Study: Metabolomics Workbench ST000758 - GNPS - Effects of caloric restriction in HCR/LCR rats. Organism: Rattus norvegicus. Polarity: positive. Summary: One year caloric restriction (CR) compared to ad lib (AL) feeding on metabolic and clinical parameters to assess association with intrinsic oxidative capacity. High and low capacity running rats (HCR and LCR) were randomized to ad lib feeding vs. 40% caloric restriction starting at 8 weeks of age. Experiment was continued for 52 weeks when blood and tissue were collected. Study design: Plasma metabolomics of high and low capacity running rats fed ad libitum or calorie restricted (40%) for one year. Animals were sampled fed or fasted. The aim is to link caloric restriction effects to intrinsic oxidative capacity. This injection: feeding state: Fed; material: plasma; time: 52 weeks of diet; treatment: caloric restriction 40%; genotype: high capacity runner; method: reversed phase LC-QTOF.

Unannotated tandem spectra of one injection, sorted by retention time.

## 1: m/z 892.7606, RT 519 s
857.7181 100; 875.7050 83; 563.4999 64; 615.4982 59; 733.6025 57; 601.5004 45; 575.4637 44; 369.3522 25; 589.4807 17; 833.5931 16; 491.3727 15; 839.7080 14; 577.5154 13; 595.4388 10; 709.6041 10; 477.3575 8; 832.4969 8; 277.2146 8; 687.5966 7; 597.4788 7; 533.4227 6; 805.6910 6

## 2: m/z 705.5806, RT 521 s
705.5748 100; 369.3515 48; 337.2372 17; 370.3539 4; 319.2262 3; 336.2228 2; 335.2190 2; 371.3584 2; 301.2158 2; 161.1326 2

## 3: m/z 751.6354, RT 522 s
751.6360 100; 398.3865 44; 397.3820 34; 383.2181 15; 716.6038 12; 370.3558 11; 369.3511 11; 698.5937 10; 88.1133 7; 384.3703 4; 301.2149 4; 566.4655 3; 734.6017 3; 383.3668 3; 702.5511 3; 749.2207 3; 710.3700 2; 396.3720 2; 319.2242 2; 257.2279 2; 564.4830 2; 102.1279 2

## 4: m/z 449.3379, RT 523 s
449.3412 100; 59.0625 66; 221.1367 4

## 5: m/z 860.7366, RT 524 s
825.6934 100; 860.7248 48; 597.4869 12; 547.4693 10; 545.4532 7; 807.6819 4

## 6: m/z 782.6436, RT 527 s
102.1287 100; 397.3831 14; 184.0747 13; 369.3453 6; 88.1136 5; 369.3603 4; 747.5871 4

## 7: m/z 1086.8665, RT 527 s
369.3532 100; 696.5911 57; 679.5629 32; 1086.8680 29; 311.2235 20; 293.2121 14; 391.2839 4

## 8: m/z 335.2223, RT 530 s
335.2177 100; 317.2089 61; 219.1443 51; 149.0206 45; 256.9682 25; 137.0600 21; 215.1521 15; 201.1219 11; 317.2317 9; 317.2795 9; 261.1913 8; 185.0931 7; 183.1149 7; 109.0630 5; 99.0781 5; 299.2016 4; 117.0643 3

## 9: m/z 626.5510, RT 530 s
369.3516 100; 626.5466 16; 609.5211 15; 241.1799 11; 175.1483 4; 161.1323 3; 313.2899 3

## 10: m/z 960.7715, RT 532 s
925.7214 100; 599.5009 66; 623.5024 25; 625.5272 10; 369.3516 8; 370.3538 7; 943.7496 6; 645.4882 5; 907.7772 5; 309.2241 5; 337.2751 5; 645.5180 5; 614.4708 4; 873.7259 4; 621.4739 3; 943.7151 3

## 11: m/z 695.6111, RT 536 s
580.5367 100; 632.6326 52; 370.3537 32; 369.3510 21; 678.5514 8; 678.6877 8; 614.6308 7; 264.2725 7; 678.6105 7; 660.5561 7; 650.6370 6; 660.6001 6; 650.6670 6; 650.6157 6; 309.2119 5; 395.3607 5; 339.2992 5; 253.2513 4; 149.1319 4; 579.5197 4; 310.2101 4; 229.1901 3

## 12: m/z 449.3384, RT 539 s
59.0628 100; 449.3413 85; 368.3870 4

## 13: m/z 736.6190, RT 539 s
736.6145 100; 383.3664 44; 369.3502 15; 719.5156 14; 719.5904 8; 701.5746 6; 676.5521 3; 319.2278 3; 384.3705 2; 367.3372 2; 88.1130 2; 287.2831 2; 147.1189 2; 161.1301 2; 135.1155 2; 243.2132 1

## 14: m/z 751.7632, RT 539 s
751.7664 100; 710.3843 77; 102.1290 47; 397.3810 21; 398.3862 21; 88.1139 15; 674.5471 12; 370.3569 11; 369.3524 9; 632.6360 8; 734.6136 8; 716.5998 5; 59.0622 4; 694.4014 4; 711.3884 3; 89.1164 3; 189.1646 3; 709.3958 3; 698.5987 3

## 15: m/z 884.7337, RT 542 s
867.7052 100; 884.7292 93; 611.4642 26; 575.5018 26; 587.4658 20; 573.4877 16; 589.4827 15; 613.4819 12; 277.2165 8; 849.6931 7; 585.4523 4; 523.4692 4

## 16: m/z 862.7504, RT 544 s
827.7114 100; 862.7435 57; 549.4873 22; 571.4700 16; 573.4849 11; 809.7008 9; 545.4569 7; 599.5055 7; 261.2216 5; 845.7122 4; 575.4998 4

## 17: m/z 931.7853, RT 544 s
931.7816 100; 632.4961 49; 631.4933 24; 604.5390 19; 914.7522 11; 603.5359 8; 896.7399 7; 293.2119 6; 630.4802 5; 634.5087 4; 578.5237 4; 629.4753 3; 294.2137 2; 577.5166 2

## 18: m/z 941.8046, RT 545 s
941.7971 100; 184.0733 16; 906.7528 13; 685.5576 4; 938.7117 2; 659.4507 1; 661.4908 1; 369.3554 1; 599.4997 1; 923.7687 1; 623.4983 1; 632.4928 1; 577.5182 1; 905.7487 1; 904.7471 1; 367.2225 1; 923.8110 1; 575.5010 1

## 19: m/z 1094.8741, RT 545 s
1094.8850 100; 369.3506 94; 704.5951 63; 669.5565 49; 702.5461 10; 391.2899 10; 432.2381 9; 703.5478 8; 1076.9331 8; 686.5889 7; 301.2142 7; 936.7230 6; 184.0736 6; 415.2066 5; 686.5522 4; 383.3340 3

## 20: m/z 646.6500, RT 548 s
370.3555 100; 646.6454 98; 369.3516 79; 264.2668 26; 368.3401 13; 628.6373 11; 277.2155 9; 367.3368 8; 282.2768 7; 161.1321 5; 278.2226 5; 243.2121 5; 147.1162 5; 135.1179 4; 149.1315 3

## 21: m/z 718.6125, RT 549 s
383.3661 100; 381.3499 63; 683.5715 50; 369.3498 26; 301.2124 6; 297.2582 6; 303.2302 5; 700.6180 5; 379.3386 5; 255.2108 4; 243.2115 4; 203.1790 4; 147.1165 4; 257.2251 4; 285.2545 3; 135.1130 3; 215.1777 3; 189.1636 3; 283.2407 3; 163.1467 3

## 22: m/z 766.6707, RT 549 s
766.6738 100; 88.1131 15; 102.1281 11; 369.3523 1; 764.2469 1

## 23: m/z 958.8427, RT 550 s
369.3509 100; 923.7620 46; 605.5502 32; 88.1133 32; 667.5285 28; 641.5137 27; 941.7235 24; 879.7382 23; 603.5368 23; 577.5192 20; 905.7693 17; 631.4854 14; 923.7952 13; 601.5140 11; 370.3510 10; 639.5001 9; 597.4780 9; 905.7366 9; 630.4774 9; 613.4714 9; 853.7238 9; 579.5341 8

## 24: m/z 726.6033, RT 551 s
369.3506 100; 397.3830 77; 398.3809 11; 399.3940 10; 691.6144 8; 257.2256 7; 370.3569 6; 609.5432 6; 59.0631 6; 88.1123 5; 663.5741 5; 673.6024 5; 161.1325 5; 149.1319 5; 709.5870 4; 135.1199 4; 299.2705 4; 677.5349 4; 563.4925 3

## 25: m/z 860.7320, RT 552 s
843.7057 100; 860.7291 72; 587.4673 28; 549.4868 23; 561.4506 20; 615.5021 19; 589.4838 18; 277.2156 10; 563.4666 8; 547.4717 5; 551.5002 3

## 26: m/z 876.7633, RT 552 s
841.7296 100; 876.7565 69; 563.4998 18; 599.5039 14; 369.3547 9; 823.7168 9; 559.4738 8; 585.4840 6; 261.2205 6; 859.7078 5; 573.4865 5; 603.4664 4

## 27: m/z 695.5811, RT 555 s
369.3502 100; 580.5388 61; 327.2508 49; 309.2422 24; 383.3693 20; 384.3745 17; 660.5765 16; 382.3503 12; 370.3612 10; 660.5511 10; 381.3534 10; 147.1164 9; 580.5812 7; 259.2329 6; 384.3567 5; 243.2081 5; 380.3354 4; 175.1523 4; 291.2268 4; 287.2687 4; 273.2540 4; 688.5825 4

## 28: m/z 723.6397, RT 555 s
723.6346 100; 59.0631 12; 369.3521 10; 370.3578 5; 367.3336 2; 371.3607 2; 287.2742 1; 259.2403 1; 578.5240 1; 671.5439 1; 215.1787 1; 175.1511 1; 285.2581 1; 243.2130 1; 161.1313 1; 721.3011 1; 257.2264 1; 233.2258 1; 189.1655 1; 201.1647 1; 368.1793 1; 688.6696 1

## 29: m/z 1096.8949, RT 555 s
369.3514 100; 671.5733 52; 706.6109 41; 1096.8850 26; 391.2837 9; 367.3340 8; 303.2324 7

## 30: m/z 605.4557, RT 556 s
605.4585 100; 369.3547 38; 569.4426 10; 587.4306 5; 317.2497 4; 289.2099 3; 147.1161 3; 237.1887 3; 329.2397 3; 481.3279 3; 587.4471 3; 603.5627 2; 443.3745 2; 411.3273 2; 383.3009 2; 167.1034 2; 367.3448 2; 229.1945 2; 215.1779 2; 203.1798 2; 137.1328 2; 303.2222 2

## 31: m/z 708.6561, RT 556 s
370.3559 100; 371.3593 64; 369.3516 49; 673.5825 36; 304.2353 5; 368.3388 4; 303.2317 4; 161.1324 3

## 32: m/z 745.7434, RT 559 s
745.7421 100; 88.1135 78; 384.3682 5; 383.3680 4; 687.5703 4

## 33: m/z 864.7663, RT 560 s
829.7280 100; 864.7599 76; 573.4860 47; 551.5035 37; 811.7175 12; 261.2224 9; 591.4952 7; 577.5214 6; 847.7273 5; 565.4771 4

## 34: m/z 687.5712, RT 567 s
687.5636 100; 369.3517 86; 319.2270 30; 301.2159 5; 161.1322 3

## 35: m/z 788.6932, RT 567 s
788.6857 100; 102.1285 23; 491.4064 4; 184.0739 3; 489.3921 3; 599.5032 2; 601.5200 2; 786.1500 1; 771.6423 1; 493.4220 1; 369.3524 1; 125.1085 1

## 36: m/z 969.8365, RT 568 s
969.8281 100; 184.0723 10; 934.7775 5; 685.5573 3; 369.3530 1; 633.6387 1; 966.6769 1; 951.8517 1

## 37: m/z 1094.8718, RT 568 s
687.5681 100; 369.3523 57; 319.2281 41; 1094.8658 31; 415.2106 18; 704.5980 14; 432.2371 9; 301.2140 4; 1077.6027 4

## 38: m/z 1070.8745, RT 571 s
663.5707 100; 369.3525 61; 295.2273 43; 1070.8732 20; 680.5960 12; 277.2161 8

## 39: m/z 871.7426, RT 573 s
871.7328 100; 615.4947 20; 577.5210 16; 589.4783 15; 277.2180 5; 854.7227 3; 577.5607 1; 784.5711 1; 784.5959 1; 369.3449 1; 367.3337 1; 685.5689 1; 853.8440 1; 751.5320 1; 179.1469 1; 868.9028 1; 369.3622 1; 713.5785 1; 351.2509 1; 591.4910 1; 147.1178 1; 579.5449 1

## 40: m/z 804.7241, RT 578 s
414.2708 100; 369.3500 93; 413.2648 92; 88.1134 28; 786.7620 23; 787.6489 12; 102.1282 12; 419.3190 10; 786.5746 9; 370.3535 9; 184.0729 9; 744.6157 7; 787.6753 7; 786.5963 6; 769.6011 6; 745.4749 5; 787.6122 5; 414.1862 5; 680.5729 5; 795.5865 5; 769.7850 5; 621.4940 5

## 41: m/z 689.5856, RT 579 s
689.5804 100; 369.3527 31; 321.2434 12; 368.3357 3; 319.2306 2; 367.3398 2; 303.2347 2; 320.2294 2; 161.1329 2; 205.1604 2; 370.3480 2; 287.2785 2; 687.3614 2; 371.3615 1; 273.2550 1; 203.1797 1; 135.1162 1; 407.3347 1; 259.2383 1; 277.2189 1; 301.2204 1; 295.2293 1

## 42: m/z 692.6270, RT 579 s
397.3827 100; 529.4610 97; 369.3506 45; 675.6113 34; 473.3975 29; 398.3903 22; 161.0965 21; 545.4521 19; 203.1064 16; 381.3532 14; 675.6851 11; 675.5650 10; 690.4138 9; 295.2283 9; 217.1589 9; 275.1669 8; 276.1716 8; 161.1327 7; 395.3631 7; 278.2202 7; 370.3548 7; 277.2116 6

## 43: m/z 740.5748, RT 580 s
369.3521 100; 740.5699 52; 694.5618 11; 161.1330 3; 147.1176 3

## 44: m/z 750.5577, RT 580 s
88.1129 100; 750.5566 47; 715.6588 22; 527.4455 16; 677.5589 6; 471.3846 6; 733.6246 5; 369.3540 5; 451.4186 4; 733.6017 3; 370.3505 3; 339.2884 3; 435.3262 3

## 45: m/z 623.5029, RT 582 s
623.5056 100; 297.1482 35; 353.2114 35; 241.0853 34; 511.3701 20; 255.1387 17; 606.6217 16; 367.3408 11; 199.0739 10; 567.4274 7; 239.2397 6; 567.4695 5; 367.3557 3; 369.3485 2; 511.3960 2; 353.2502 1; 233.0683 1

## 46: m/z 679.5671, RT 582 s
679.5705 100; 623.5028 94; 567.4505 50; 353.2098 44; 241.0870 43; 297.1458 36; 369.3507 26; 397.3479 23; 384.3727 21; 511.3893 18; 662.6965 18; 199.0738 18; 255.1377 14; 277.2155 12; 662.5692 11; 385.3762 7; 677.4026 6; 88.1144 5; 311.2182 5; 383.3752 5; 295.2205 4; 370.3753 4

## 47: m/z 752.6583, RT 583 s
623.5048 100; 679.5660 45; 567.4422 35; 353.2095 34; 88.1131 28; 297.1485 25; 511.3792 19; 241.0851 16; 735.6210 13; 479.4126 12; 481.4270 11; 577.5197 7; 717.6616 7; 453.3872 7; 493.4301 7; 369.3511 7; 255.1360 6; 199.0764 5; 734.7474 5; 495.4398 5; 528.4434 4; 717.6926 4

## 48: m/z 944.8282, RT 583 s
909.7862 100; 944.8213 79; 927.7914 8; 607.5629 8; 631.5635 8; 606.5558 7; 605.5476 6; 599.4987 5; 627.5288 5; 597.4863 5

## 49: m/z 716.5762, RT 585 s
369.3522 100; 716.5731 75; 670.5581 15; 398.3865 6

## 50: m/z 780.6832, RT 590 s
780.6866 100; 745.6302 34; 763.6517 33; 369.3508 28; 88.1131 8; 238.0468 3; 733.5958 3; 721.4931 3; 597.4738 3; 727.6188 3; 475.3315 3; 239.0362 2; 175.1498 2; 395.3143 2; 715.5627 2; 492.3516 2; 762.6642 2; 377.3083 2; 493.3439 2; 473.3394 2; 721.6047 2; 367.3408 1

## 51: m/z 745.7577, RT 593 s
745.7513 100; 88.1136 28; 709.5448 24; 369.3554 10; 687.5565 9; 341.2098 7; 377.2606 7; 370.3560 6; 398.3891 5; 147.1161 4; 709.5969 4; 489.3991 3; 368.2076 2; 604.5278 1; 59.0634 1; 461.3719 1; 377.2773 1; 89.0601 1

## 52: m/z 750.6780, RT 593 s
750.6722 100; 88.1132 22; 397.3836 2; 369.3540 2; 733.6460 1; 733.7460 1; 370.3578 1; 715.6552 1; 715.6938 1

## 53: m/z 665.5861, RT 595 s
369.3493 100; 665.5895 48; 370.3586 15; 648.6756 14; 371.3550 10; 297.2383 10; 367.3396 8; 279.2278 7; 385.3427 7; 175.1489 5; 295.2338 5; 163.1429 4; 648.5441 4; 147.1195 4; 383.3214 4; 161.1297 4

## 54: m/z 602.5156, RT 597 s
602.5197 100; 88.1140 70; 369.3521 21; 537.2526 5; 88.0727 3

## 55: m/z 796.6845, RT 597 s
369.3518 100; 796.6761 93; 779.6666 13; 663.5673 11; 779.6337 9; 243.2105 7; 184.0699 6; 579.5439 4; 551.5009 4; 295.2269 3; 523.4696 3; 273.2497 3

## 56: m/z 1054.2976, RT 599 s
1054.2975 100; 184.0742 42; 355.0721 14; 185.0779 8; 797.6830 7; 281.0517 7; 429.0880 7; 503.1093 6; 221.0856 5; 1037.2596 4; 341.0208 4; 796.6790 3; 577.1356 3; 186.0790 2; 415.0354 2; 768.6690 2; 369.3557 1; 207.0322 1; 796.7040 1; 795.6924 1; 771.6241 1

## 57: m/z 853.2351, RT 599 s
853.2280 100; 548.7697 37; 612.8817 22; 549.7759 20; 849.7097 11; 849.6840 6; 613.8779 5; 613.9111 4; 551.5103 4; 550.8029 3; 369.3598 3; 611.8688 2; 547.5302 2

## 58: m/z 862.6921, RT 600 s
862.7013 100; 369.3541 10; 845.6831 5; 802.4920 4; 827.6456 3; 577.5118 3; 845.7203 2; 771.5853 2; 459.3218 2; 589.4767 2; 551.4937 2; 845.6490 2; 844.7455 1; 88.1127 1; 743.6149 1; 215.1848 1; 549.4969 1; 844.7348 1; 827.6849 1; 827.7214 1; 582.4605 1; 575.5157 1

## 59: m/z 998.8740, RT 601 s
963.8362 100; 998.8611 97; 597.4893 12; 683.5904 6; 369.3518 5; 980.8599 4; 685.6074 4; 945.8383 4

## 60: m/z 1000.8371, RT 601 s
1000.8275 100; 965.8423 34; 369.3506 16; 687.6134 4; 965.7689 3; 919.6040 3; 685.5947 2; 940.7182 2; 370.3592 2; 965.7075 2; 597.4879 2; 598.4828 1; 708.5935 1; 243.2107 1; 295.2235 1; 683.5848 1; 982.8838 1

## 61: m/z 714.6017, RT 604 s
369.3519 100; 714.5968 93; 367.3382 20; 385.3430 19; 413.3765 6; 233.2237 6; 324.3444 4; 243.2115 3; 135.1164 3; 147.1177 3; 680.6122 3

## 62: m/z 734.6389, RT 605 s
397.3800 100; 734.6375 52; 184.0737 20; 321.2424 15; 395.3667 11; 717.7485 11; 369.3444 10; 717.7185 10; 699.5959 7; 529.4669 7; 161.1314 6; 303.2281 6; 413.3807 6; 215.1787 5; 203.1795 5; 147.1111 5; 257.2245 5; 243.2062 4; 369.3621 4; 327.0751 4; 717.6042 4; 627.2642 4

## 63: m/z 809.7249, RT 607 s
809.7162 100; 370.3550 44; 369.3503 43; 648.5856 21; 368.3384 14; 367.3358 13; 774.6811 6; 184.0719 4; 792.6389 3; 626.5476 3; 564.5013 3; 750.5219 3; 799.6819 3; 799.6976 3; 279.2301 2; 538.4815 2; 523.4638 2; 161.1334 2; 792.6013 2; 147.1145 2; 553.4771 2; 551.4900 2
